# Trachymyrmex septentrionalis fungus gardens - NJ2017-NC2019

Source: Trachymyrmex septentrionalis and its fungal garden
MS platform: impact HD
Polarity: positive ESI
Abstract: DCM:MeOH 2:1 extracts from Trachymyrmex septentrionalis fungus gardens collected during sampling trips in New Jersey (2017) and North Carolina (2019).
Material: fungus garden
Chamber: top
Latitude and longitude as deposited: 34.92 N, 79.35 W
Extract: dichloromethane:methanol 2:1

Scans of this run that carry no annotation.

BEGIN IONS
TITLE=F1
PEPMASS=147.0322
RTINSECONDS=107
65.0055 10
77.0059 4
78.0031 6
91.0223 4
92.0195 26
102.0055 4
104.0219 6
105.0063 8
110.0360 6
120.0187 23
129.0193 14
130.0057 32
147.0320 100
END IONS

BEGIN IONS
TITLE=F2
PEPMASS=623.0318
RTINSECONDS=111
289.9313 8
331.9427 13
351.9518 9
353.9471 6
393.9644 24
413.9710 15
415.9665 14
455.9826 19
475.9905 23
477.9854 39
540.0037 93
541.0067 10
558.0146 32
623.0318 100
END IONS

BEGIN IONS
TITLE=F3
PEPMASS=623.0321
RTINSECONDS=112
289.9322 7
331.9445 13
351.9528 7
393.9631 19
413.9693 13
415.9673 14
455.9836 20
457.9770 6
475.9899 22
477.9848 38
540.0037 96
541.0069 10
558.0137 30
623.0315 100
END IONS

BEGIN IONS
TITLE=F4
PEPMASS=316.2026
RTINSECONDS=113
85.0334 5
86.0661 15
99.0155 11
102.0621 10
115.0135 16
123.0927 5
138.0665 6
159.0434 53
160.0471 7
172.0772 11
176.0725 18
216.1061 100
217.1094 6
316.2013 26
END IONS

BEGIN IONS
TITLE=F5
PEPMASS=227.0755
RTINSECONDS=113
91.0253 21
93.0409 14
105.0416 20
107.0577 41
119.0591 13
135.0562 100
136.0586 10
150.9807 21
151.0195 12
163.0556 22
166.0047 24
193.9987 16
209.0262 66
212.0144 12
END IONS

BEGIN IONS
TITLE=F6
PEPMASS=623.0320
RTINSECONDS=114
289.9328 6
331.9435 12
351.9524 9
393.9632 22
413.9715 16
415.9675 13
455.9837 20
457.9807 7
475.9890 24
477.9860 34
540.0038 93
541.0079 10
558.0155 31
623.0317 100
END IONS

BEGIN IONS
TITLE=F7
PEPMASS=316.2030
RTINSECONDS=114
84.0490 5
86.0655 19
99.0149 13
102.0644 8
115.0114 21
126.0302 7
138.0681 7
144.0421 6
159.0442 50
172.0786 8
176.0712 30
216.1059 100
217.1103 6
316.2021 26
END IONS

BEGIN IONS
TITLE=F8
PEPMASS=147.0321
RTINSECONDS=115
91.0256 5
92.0199 26
102.0072 4
120.0183 25
129.0190 11
130.0053 32
147.0325 100
END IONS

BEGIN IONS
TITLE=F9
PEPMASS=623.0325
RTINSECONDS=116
289.9318 6
331.9438 13
351.9523 9
393.9640 23
413.9716 15
415.9679 13
455.9836 18
457.9783 6
475.9896 23
477.9853 36
540.0040 95
541.0065 11
558.0151 33
623.0320 100
END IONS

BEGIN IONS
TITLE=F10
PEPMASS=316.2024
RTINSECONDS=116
85.0336 6
86.0653 7
99.0149 21
102.0646 9
115.0118 17
126.0307 5
144.0417 5
159.0438 58
160.0478 7
172.0748 7
176.0712 26
216.1068 100
217.1083 7
316.2002 26
END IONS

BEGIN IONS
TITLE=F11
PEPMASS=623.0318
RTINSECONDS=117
289.9327 7
331.9444 15
351.9531 11
393.9644 25
413.9716 19
415.9669 14
455.9824 21
457.9776 6
475.9903 25
477.9846 41
540.0042 100
541.0068 11
558.0157 31
623.0315 96
END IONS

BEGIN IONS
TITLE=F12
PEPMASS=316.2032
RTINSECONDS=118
84.0501 8
86.0660 22
99.0160 11
115.0121 15
136.0516 6
138.0672 7
159.0443 67
172.0756 6
173.1143 9
176.0720 15
199.1607 6
216.1060 100
217.1093 11
316.2021 23
END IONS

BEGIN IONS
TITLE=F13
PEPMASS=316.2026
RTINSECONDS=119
86.0653 18
99.0154 14
105.0423 5
115.0120 19
144.0411 10
149.0378 5
159.0429 40
160.0458 4
161.9993 5
172.0762 22
176.0713 25
216.1068 100
217.1083 8
316.2015 25
END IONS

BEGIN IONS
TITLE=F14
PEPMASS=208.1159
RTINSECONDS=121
77.0076 5
105.0056 91
105.0425 6
106.0076 5
117.0440 5
121.0392 6
149.0369 100
150.0384 11
151.0150 4
152.0403 5
END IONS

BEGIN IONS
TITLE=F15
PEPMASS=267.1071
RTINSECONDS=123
93.0386 4
103.0264 23
105.0406 14
115.0277 4
120.0544 100
121.0578 6
133.0412 4
137.0356 4
161.9996 4
163.0521 4
267.1068 16
END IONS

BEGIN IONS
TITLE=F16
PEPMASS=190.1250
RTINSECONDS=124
89.0088 7
95.0568 9
105.0408 4
112.0848 8
116.0234 28
130.0971 10
134.0355 6
144.0214 42
161.9972 3
162.0339 100
163.0358 10
165.9763 3
172.0187 11
172.1171 2
END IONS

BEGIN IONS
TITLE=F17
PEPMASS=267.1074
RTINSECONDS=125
103.0259 16
105.0403 6
109.0370 5
115.0270 6
119.0587 5
120.0547 100
121.0399 5
121.0572 7
123.0183 5
133.0412 5
133.0779 5
148.0519 6
248.0086 5
267.1075 13
END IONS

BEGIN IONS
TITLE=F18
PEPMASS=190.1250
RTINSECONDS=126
89.0087 11
93.0398 3
95.0570 19
110.9474 6
112.0859 12
116.0232 29
130.0958 6
133.0030 4
134.0386 4
144.0217 35
162.0334 100
163.0377 9
172.0200 15
177.0033 3
END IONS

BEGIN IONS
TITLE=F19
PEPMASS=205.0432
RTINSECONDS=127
92.0194 3
104.0222 3
105.0053 3
120.0192 10
129.0203 6
130.0048 8
131.0360 2
132.0206 6
147.0322 100
148.0175 9
149.0374 3
159.0347 3
161.0468 3
205.0424 21
END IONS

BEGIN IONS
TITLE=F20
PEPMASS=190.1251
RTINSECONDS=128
65.0066 4
81.0396 4
89.0087 12
95.0559 13
112.0860 8
116.0236 32
117.0253 5
130.0977 8
144.0212 48
162.0336 100
163.0377 7
172.0194 25
END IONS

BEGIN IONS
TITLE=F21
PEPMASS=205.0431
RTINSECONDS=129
92.0207 4
104.0213 1
105.0066 2
120.0187 7
129.0196 7
130.0040 8
131.0358 3
132.0197 6
147.0323 100
148.0174 10
149.0364 1
159.0338 1
161.0496 2
205.0430 19
END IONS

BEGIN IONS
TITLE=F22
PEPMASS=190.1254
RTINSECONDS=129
89.0091 4
95.0561 9
112.0866 4
116.0241 28
117.0271 4
130.0981 9
130.9730 4
144.0213 45
145.0206 3
162.0340 100
163.0358 8
172.0188 12
172.0558 5
173.9948 3
END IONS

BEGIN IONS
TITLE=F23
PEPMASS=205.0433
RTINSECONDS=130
92.0201 6
104.0205 2
105.0058 2
120.0187 11
129.0199 7
130.0041 11
131.0358 3
132.0198 7
147.0324 100
148.0166 15
159.0342 2
161.0474 2
190.1044 1
205.0431 23
END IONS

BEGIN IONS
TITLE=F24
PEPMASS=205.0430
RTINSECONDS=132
92.0192 7
95.0187 1
105.0059 2
120.0189 10
129.0197 7
130.0047 5
131.0366 3
132.0198 6
133.0266 1
147.0320 100
148.0171 12
148.0354 6
159.0360 2
205.0423 23
END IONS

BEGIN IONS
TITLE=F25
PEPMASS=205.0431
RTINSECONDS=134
92.0197 6
104.0225 2
105.0050 2
120.0179 9
129.0205 6
130.0042 8
131.0355 2
132.0194 5
147.0325 100
148.0172 12
148.0352 6
159.0324 2
161.0499 2
205.0431 27
END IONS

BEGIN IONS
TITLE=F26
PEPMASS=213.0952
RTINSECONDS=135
79.0225 23
91.0246 69
93.0406 27
105.0417 83
107.0577 93
119.0594 100
121.0764 67
123.0548 41
131.0612 55
135.0557 17
147.0576 29
149.0733 61
177.0694 16
213.0932 16
END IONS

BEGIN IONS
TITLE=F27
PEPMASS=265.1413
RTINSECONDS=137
72.0480 47
91.0252 4
103.0258 6
105.0035 4
120.0550 100
121.0565 6
131.0259 3
144.0587 3
147.0322 7
147.0591 4
147.0916 3
149.0733 5
161.0738 4
166.0653 26
END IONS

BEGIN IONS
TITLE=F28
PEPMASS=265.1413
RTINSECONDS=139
72.0483 41
91.0260 6
93.0392 8
103.0262 14
105.0421 5
116.0449 5
120.0550 100
121.0589 7
131.0605 4
147.0551 5
164.0514 4
166.0659 14
220.1160 4
263.0754 5
END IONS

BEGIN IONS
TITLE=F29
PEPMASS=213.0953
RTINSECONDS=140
79.0225 25
91.0242 76
93.0403 31
105.0417 76
107.0578 78
116.0349 20
119.0596 100
121.0755 59
123.0546 22
131.0610 39
135.0558 22
147.0570 33
149.0735 61
177.0713 20
END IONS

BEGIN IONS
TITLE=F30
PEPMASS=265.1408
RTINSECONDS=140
72.0479 36
84.9981 11
103.0264 7
105.0070 4
109.0376 6
116.0440 15
119.0588 5
120.0549 100
121.0593 12
133.0779 5
145.0773 7
147.0331 7
149.0378 4
166.0667 9
END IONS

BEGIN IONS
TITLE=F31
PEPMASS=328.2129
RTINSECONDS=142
72.0488 25
86.0664 100
95.0192 7
116.0444 84
144.0413 7
147.0595 9
185.1454 64
186.1514 8
187.1256 14
198.0723 7
213.1430 9
215.1208 9
309.1199 6
326.1544 9
END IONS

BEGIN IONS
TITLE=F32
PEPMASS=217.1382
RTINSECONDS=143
86.0659 100
87.0701 4
91.0257 9
109.0371 8
123.0539 10
129.0202 4
135.0544 3
144.0214 7
146.0378 12
146.0947 39
157.0779 4
172.0567 4
197.0204 4
215.0301 9
END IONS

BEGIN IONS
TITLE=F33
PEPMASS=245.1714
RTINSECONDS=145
86.0658 100
91.0254 8
105.0425 15
119.0603 6
121.0394 7
123.0544 8
135.0559 6
137.0352 6
144.0212 9
147.0585 7
162.0346 24
163.9768 10
207.9707 9
225.9818 31
END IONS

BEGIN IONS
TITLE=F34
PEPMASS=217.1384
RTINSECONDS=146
81.0389 10
86.0659 100
87.0684 6
91.0250 12
95.0569 8
105.0416 11
107.0591 7
111.0179 8
135.0558 13
146.0950 50
159.0605 7
172.0557 7
180.1187 8
188.0557 7
END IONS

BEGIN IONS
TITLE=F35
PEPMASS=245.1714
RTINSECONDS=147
69.0371 15
86.0658 100
87.0692 6
102.0645 5
105.0417 4
107.0569 3
119.0583 5
132.0801 4
137.0379 4
144.0213 3
162.0345 14
163.9767 5
207.9706 3
225.9827 9
END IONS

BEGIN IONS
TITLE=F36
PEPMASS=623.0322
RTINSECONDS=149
289.9321 5
331.9440 6
351.9515 7
393.9640 21
413.9712 12
415.9681 13
455.9840 14
457.9800 6
475.9904 17
477.9847 31
540.0037 85
541.0062 9
558.0154 28
623.0318 100
END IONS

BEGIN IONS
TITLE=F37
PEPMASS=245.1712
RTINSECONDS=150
69.0366 10
74.0280 10
81.0389 13
86.0662 100
87.0695 9
95.0192 12
102.0621 9
105.0419 14
119.0596 10
121.0382 9
121.0763 9
123.0540 9
141.0321 16
146.0935 15
END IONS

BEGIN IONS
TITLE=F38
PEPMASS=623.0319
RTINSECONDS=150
289.9318 6
331.9435 11
351.9526 8
393.9633 20
413.9705 14
415.9675 11
455.9831 17
457.9781 6
475.9901 21
477.9853 34
540.0042 91
541.0067 9
558.0147 27
623.0314 100
END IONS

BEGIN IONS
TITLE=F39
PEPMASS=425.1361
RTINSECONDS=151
70.0324 4
86.0661 3
91.0229 3
99.0166 3
116.0444 5
123.0545 3
136.0370 4
165.0694 2
209.0608 3
213.1066 20
214.1093 4
239.1096 2
423.1973 3
425.1359 100
END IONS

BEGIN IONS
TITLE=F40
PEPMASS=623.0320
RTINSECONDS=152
289.9305 6
331.9446 13
351.9507 6
393.9641 23
413.9698 14
415.9668 14
455.9827 20
457.9799 7
475.9907 23
477.9854 37
540.0038 100
541.0070 12
558.0153 34
623.0312 99
END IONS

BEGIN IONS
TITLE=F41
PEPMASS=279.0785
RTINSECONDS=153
92.0200 27
95.0311 4
108.0169 65
109.0196 4
110.0322 4
122.0456 9
124.0616 100
125.0639 7
155.9895 46
186.0138 30
204.0262 57
205.0285 4
213.0965 22
279.0787 14
END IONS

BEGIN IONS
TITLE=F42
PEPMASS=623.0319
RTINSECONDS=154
289.9322 5
331.9456 9
351.9524 7
393.9637 19
413.9702 12
415.9667 10
455.9836 17
457.9784 6
475.9904 18
477.9846 33
540.0039 85
541.0052 8
558.0143 27
623.0317 100
END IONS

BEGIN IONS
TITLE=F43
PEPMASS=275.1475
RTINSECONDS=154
86.0657 10
92.0196 28
95.0286 7
108.0171 82
122.0456 11
124.0617 100
140.0229 27
146.0950 6
155.9893 36
168.9916 12
184.0172 44
186.0143 20
204.0260 43
213.0966 22
END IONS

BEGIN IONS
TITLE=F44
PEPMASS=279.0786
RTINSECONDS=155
92.0198 29
93.0252 3
95.0308 5
108.0168 66
110.0325 4
122.0456 10
123.0531 4
124.0614 100
125.0640 6
155.9892 43
186.0140 28
204.0258 52
213.0964 19
279.0779 11
END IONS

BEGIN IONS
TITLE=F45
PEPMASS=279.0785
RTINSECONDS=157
92.0197 27
95.0312 6
108.0169 62
110.0327 4
122.0455 10
123.0531 4
124.0613 100
125.0644 6
155.9893 48
186.0138 29
204.0260 57
205.0293 4
213.0966 21
279.0783 12
END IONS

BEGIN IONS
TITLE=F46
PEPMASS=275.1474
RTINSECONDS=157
83.0546 23
85.0084 25
92.0197 31
108.0167 69
119.0594 19
124.0616 100
137.0717 19
154.1003 25
155.9891 33
165.0693 21
182.0979 27
186.0141 20
204.0258 46
213.0968 19
END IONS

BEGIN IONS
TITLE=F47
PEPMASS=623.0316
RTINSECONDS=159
269.9249 5
275.1468 6
331.9437 9
351.9527 8
393.9627 21
413.9708 14
415.9670 11
455.9832 18
475.9897 20
477.9855 30
540.0036 92
541.0043 9
558.0145 29
623.0318 100
END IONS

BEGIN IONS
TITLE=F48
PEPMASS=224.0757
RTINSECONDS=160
77.0065 10
96.0152 6
105.0058 100
106.0102 4
107.0448 11
119.0609 4
123.0546 5
135.0563 4
154.0451 4
176.1247 4
181.0566 8
199.0708 5
204.1203 7
222.1326 12
END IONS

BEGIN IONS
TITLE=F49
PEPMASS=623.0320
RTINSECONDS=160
289.9319 7
331.9450 12
351.9514 8
393.9635 23
413.9708 12
415.9671 13
455.9830 15
457.9796 6
475.9889 21
477.9865 36
540.0037 94
541.0067 10
558.0150 29
623.0311 100
END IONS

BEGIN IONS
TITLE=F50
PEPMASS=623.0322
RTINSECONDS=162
269.9232 5
331.9444 11
351.9525 7
393.9637 18
413.9722 11
415.9677 14
455.9830 16
457.9813 5
475.9898 19
477.9855 33
540.0037 92
541.0066 9
558.0150 30
623.0319 100
END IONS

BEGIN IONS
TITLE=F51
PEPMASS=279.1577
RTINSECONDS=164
69.0359 8
86.0661 100
87.0692 6
92.0201 8
95.0197 5
105.0055 28
108.0166 14
120.0548 86
121.0594 6
124.0623 23
155.9884 10
166.0653 17
186.0145 5
204.0252 9
END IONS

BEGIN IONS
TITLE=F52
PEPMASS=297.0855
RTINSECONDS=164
77.0071 4
79.0227 9
83.0181 11
84.9979 3
93.0041 5
95.0198 6
105.0056 100
106.0095 6
111.0169 18
121.0025 4
123.0183 17
129.0296 4
139.0153 7
279.0734 2
END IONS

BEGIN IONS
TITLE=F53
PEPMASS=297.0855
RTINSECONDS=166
77.0068 5
79.0225 8
83.0180 9
84.9987 2
93.0038 4
95.0204 5
105.0056 100
106.0088 6
111.0173 15
121.0025 2
123.0183 15
129.0298 4
139.0157 6
295.1033 2
END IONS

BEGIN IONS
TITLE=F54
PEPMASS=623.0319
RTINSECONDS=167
289.9321 5
331.9453 10
351.9517 8
393.9640 22
413.9711 14
415.9677 11
455.9844 17
457.9794 5
475.9904 19
477.9860 36
540.0048 92
541.0086 11
558.0154 30
623.0320 100
END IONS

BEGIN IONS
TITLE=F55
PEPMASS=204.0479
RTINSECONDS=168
89.0082 5
95.0570 1
116.0230 20
117.0259 1
134.0353 1
144.0212 37
145.0250 2
162.0338 100
163.0373 7
204.0484 1
END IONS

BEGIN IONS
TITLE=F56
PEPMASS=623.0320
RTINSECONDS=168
289.9329 8
290.9157 5
331.9447 10
351.9508 8
393.9637 20
413.9729 12
415.9672 13
455.9831 19
475.9901 18
477.9863 34
540.0040 88
541.0079 8
558.0160 29
623.0322 100
END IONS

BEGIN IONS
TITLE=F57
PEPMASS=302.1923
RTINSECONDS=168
86.0665 15
109.0377 4
109.0741 7
125.0716 5
143.0945 5
152.0844 6
153.0700 5
159.0441 4
164.0864 5
220.1543 6
238.1654 95
239.1688 9
256.1767 100
257.1803 13
END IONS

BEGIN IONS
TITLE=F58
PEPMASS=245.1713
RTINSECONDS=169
72.0480 73
86.0664 100
87.0694 9
91.0238 10
105.0420 11
109.0373 9
119.0596 13
121.0753 10
131.0610 8
133.0766 8
137.0725 10
146.0943 60
165.0706 11
168.1180 17
END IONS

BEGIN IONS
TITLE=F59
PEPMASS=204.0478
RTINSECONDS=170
89.0085 4
116.0231 21
134.0365 1
143.0834 2
144.0211 34
145.0255 2
162.0335 100
163.0367 8
204.0471 2
END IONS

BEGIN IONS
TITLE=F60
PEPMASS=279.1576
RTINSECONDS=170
86.0656 15
91.0248 3
93.0395 4
103.0262 17
105.0061 3
109.0373 3
117.0431 4
119.0583 4
120.0547 100
121.0578 8
124.0619 5
133.0757 3
166.0656 5
263.0034 8
END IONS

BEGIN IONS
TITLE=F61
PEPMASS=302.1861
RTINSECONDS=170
81.0377 11
86.0659 19
102.0638 12
123.0542 11
123.0908 9
143.0679 12
145.0264 17
159.0438 12
167.0505 25
202.0886 13
216.1042 9
238.1647 79
256.1768 100
257.1788 15
END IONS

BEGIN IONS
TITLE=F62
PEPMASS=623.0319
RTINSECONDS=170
289.9322 7
331.9455 10
351.9507 7
393.9634 18
413.9717 13
415.9676 10
455.9824 16
457.9790 6
475.9897 17
477.9850 33
540.0037 90
541.0072 9
558.0146 31
623.0313 100
END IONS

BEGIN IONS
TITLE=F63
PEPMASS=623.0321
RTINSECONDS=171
289.9310 5
331.9449 11
351.9524 7
353.9460 4
393.9631 22
413.9702 14
415.9662 14
455.9823 17
475.9895 21
477.9862 33
540.0039 89
541.0051 10
558.0161 28
623.0316 100
END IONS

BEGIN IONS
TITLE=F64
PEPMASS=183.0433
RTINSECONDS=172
67.0238 12
91.0238 25
93.0393 14
95.0565 13
107.0558 15
108.0535 37
115.0284 100
118.9172 15
136.0547 34
142.0417 19
164.0504 20
165.0484 14
167.0478 14
168.0481 35
END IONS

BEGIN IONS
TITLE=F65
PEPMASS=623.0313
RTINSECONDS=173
289.1636 8
289.9307 6
331.9447 12
351.9537 6
393.9634 21
413.9715 11
415.9666 11
455.9834 18
475.9905 22
477.9871 38
540.0044 92
541.0095 9
558.0151 29
623.0319 100
END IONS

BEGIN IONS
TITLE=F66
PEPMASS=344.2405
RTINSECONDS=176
86.0663 44
95.0563 18
123.0540 18
153.1050 19
158.0952 22
185.1443 20
250.1662 46
252.1821 79
268.1776 33
268.2154 24
270.1933 100
310.2274 25
326.2228 39
328.2393 30
END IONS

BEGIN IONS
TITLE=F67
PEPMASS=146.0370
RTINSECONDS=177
65.0042 2
78.9657 1
89.0091 3
90.0171 5
91.0248 100
92.0280 8
116.0253 3
117.0310 66
118.0384 54
119.0414 5
128.0341 2
129.0431 1
132.9902 1
146.0373 2
END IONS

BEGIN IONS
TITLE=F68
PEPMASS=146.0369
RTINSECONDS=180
65.0050 3
66.0093 2
89.0088 6
90.0157 3
91.0247 100
92.0283 6
107.0221 1
115.0305 2
117.0316 54
118.0386 68
119.0427 5
146.0368 3
END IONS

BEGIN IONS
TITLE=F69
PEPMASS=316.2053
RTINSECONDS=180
107.0587 5
121.0761 4
123.0559 5
131.0613 4
149.0729 4
158.0964 19
159.0980 4
166.1017 7
184.1135 14
234.1698 5
252.1820 75
253.1850 11
270.1934 100
271.1985 12
END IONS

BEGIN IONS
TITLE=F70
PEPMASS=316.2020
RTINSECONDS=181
81.0393 4
86.0661 4
95.0564 4
105.0422 4
133.0759 4
166.1028 4
196.1143 8
210.1330 8
252.1818 89
253.1845 11
254.1607 11
270.1936 100
271.1969 13
314.1840 8
END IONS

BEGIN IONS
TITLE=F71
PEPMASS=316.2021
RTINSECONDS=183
86.0666 5
107.0577 3
178.1033 3
184.1136 3
196.1151 11
210.1316 9
224.1846 4
252.1821 95
253.1856 14
254.1612 7
270.1934 100
271.1964 13
300.1841 3
314.1869 5
END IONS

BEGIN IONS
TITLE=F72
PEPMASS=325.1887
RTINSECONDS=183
95.0560 11
105.0411 11
107.0581 14
109.0371 13
119.0588 13
131.0615 14
145.0770 15
159.0953 11
187.0923 10
252.1819 19
268.2127 10
270.1936 18
323.1355 15
325.1883 100
END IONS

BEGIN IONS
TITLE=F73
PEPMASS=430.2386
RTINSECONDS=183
81.0383 3
84.0503 2
99.0156 5
102.0629 5
115.0127 10
123.0914 15
124.0951 2
159.0438 33
160.0471 3
176.0715 3
216.1064 100
217.1095 13
242.1237 6
430.2366 9
END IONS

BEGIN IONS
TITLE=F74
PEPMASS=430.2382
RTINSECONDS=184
81.0387 4
84.0503 3
99.0154 6
102.0633 7
115.0127 14
123.0915 15
124.0945 2
159.0439 37
160.0471 3
176.0717 3
216.1064 100
217.1096 13
242.1244 6
430.2390 9
END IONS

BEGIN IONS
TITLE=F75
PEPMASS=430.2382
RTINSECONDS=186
81.0386 7
86.0658 7
99.0150 10
102.0625 8
107.0579 6
115.0124 16
123.0917 21
135.0569 7
159.0436 41
161.0756 8
216.1064 100
217.1088 14
427.2247 9
430.2370 12
END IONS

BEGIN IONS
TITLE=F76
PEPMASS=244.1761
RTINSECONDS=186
86.0662 8
95.0564 10
130.0409 10
130.0981 30
145.0532 19
170.0510 18
172.0661 78
173.0696 13
180.1558 30
198.0481 58
198.1669 100
199.0503 9
199.1707 9
216.0605 38
END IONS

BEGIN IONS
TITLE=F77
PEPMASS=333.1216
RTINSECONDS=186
109.0381 15
109.0739 17
119.0591 14
121.0754 17
123.0544 15
135.0573 14
136.0385 17
145.0784 19
147.0947 17
165.0714 14
207.0816 100
208.0852 14
259.1570 28
333.1202 28
END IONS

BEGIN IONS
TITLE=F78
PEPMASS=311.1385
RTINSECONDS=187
81.0383 13
105.0408 17
107.0592 19
109.0383 19
121.0750 15
125.0346 26
137.0356 100
145.0783 16
149.0732 31
159.0949 13
187.0925 21
223.0705 56
233.1018 31
309.1553 26
END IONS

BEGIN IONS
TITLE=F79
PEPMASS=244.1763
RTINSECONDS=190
86.0660 6
93.0410 3
95.0565 8
114.1010 4
124.0866 7
128.1189 4
138.1036 4
142.0991 31
145.0781 2
156.1164 20
170.1688 3
180.1541 7
198.1673 100
199.1703 9
END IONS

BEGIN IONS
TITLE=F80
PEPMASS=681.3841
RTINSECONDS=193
325.1519 22
325.1842 17
328.2383 35
337.1562 17
351.1675 23
365.1856 15
381.1857 22
411.2240 14
469.3317 16
485.3234 17
487.3386 100
488.3448 36
517.3053 20
679.3432 14
END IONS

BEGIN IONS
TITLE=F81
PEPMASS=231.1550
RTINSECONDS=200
74.0277 12
79.0219 12
82.0340 19
85.0093 85
87.0134 11
93.0409 15
95.0562 16
97.0357 19
121.0754 10
128.1186 100
138.1032 13
156.1165 80
171.1174 53
231.1540 14
END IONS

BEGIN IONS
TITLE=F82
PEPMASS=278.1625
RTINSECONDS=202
91.0246 5
103.0264 9
105.0419 11
118.0384 6
119.0468 40
120.0543 41
130.0399 17
136.0384 6
144.0578 12
161.0733 10
204.1570 8
214.1425 39
232.1539 100
233.1576 9
END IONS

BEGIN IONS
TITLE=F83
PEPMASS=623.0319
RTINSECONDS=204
289.9305 7
331.9449 10
351.9521 7
393.9647 17
413.9715 10
415.9666 11
455.9834 18
457.9779 5
475.9893 19
477.9857 37
540.0043 89
541.0067 10
558.0139 29
623.0324 100
END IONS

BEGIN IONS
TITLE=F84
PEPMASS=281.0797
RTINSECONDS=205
105.0059 4
118.0389 4
120.0184 3
134.0360 2
180.0611 2
205.0584 2
223.0706 100
224.0736 14
225.0760 1
234.0632 2
235.0718 24
236.0736 3
237.0867 5
281.0797 46
END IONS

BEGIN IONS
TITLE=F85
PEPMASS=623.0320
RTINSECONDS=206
309.1917 7
331.9456 10
351.9520 7
393.9633 20
413.9717 11
415.9673 9
455.9840 18
457.9774 5
475.9911 22
477.9856 36
540.0043 92
541.0058 9
558.0150 28
623.0320 100
END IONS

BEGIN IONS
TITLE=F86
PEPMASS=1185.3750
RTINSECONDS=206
155.0239 9
219.0347 2
285.0640 79
286.0686 12
287.0693 3
447.1243 100
448.1270 22
449.1291 5
503.3251 2
504.3413 2
593.1879 41
594.1891 11
622.0336 2
1182.5531 3
END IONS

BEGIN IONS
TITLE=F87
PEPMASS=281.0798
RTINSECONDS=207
105.0064 5
118.0387 6
120.0192 3
133.0765 2
134.0349 2
180.0614 2
205.0595 3
223.0708 100
224.0730 13
234.0631 2
235.0709 25
236.0757 2
237.0875 5
281.0801 41
END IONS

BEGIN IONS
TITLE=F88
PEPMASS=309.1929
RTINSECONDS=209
93.0404 6
105.0423 6
107.0576 6
119.0589 5
138.1039 27
145.0781 5
147.0931 5
159.0963 6
264.2215 8
272.1890 8
290.2015 16
292.2154 100
293.2183 22
309.1917 6
END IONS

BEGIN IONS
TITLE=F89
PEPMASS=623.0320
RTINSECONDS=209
289.9323 5
331.9445 10
351.9523 7
393.9637 18
413.9716 12
415.9655 11
455.9821 16
457.9780 4
475.9913 17
477.9864 31
540.0043 85
541.0082 10
558.0151 28
623.0318 100
END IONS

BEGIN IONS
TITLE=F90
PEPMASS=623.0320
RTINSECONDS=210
289.9314 5
331.9435 9
351.9533 7
393.9641 19
413.9710 11
415.9665 10
455.9835 17
457.9774 5
475.9903 18
477.9853 34
540.0041 88
541.0075 10
558.0143 25
623.0327 100
END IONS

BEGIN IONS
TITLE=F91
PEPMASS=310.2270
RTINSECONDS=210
105.0418 4
107.0580 4
133.0759 4
135.0928 4
138.1031 4
192.1201 7
194.1347 4
264.2196 7
272.1874 5
274.2038 5
290.1979 4
292.2151 100
293.2182 14
310.2270 55
END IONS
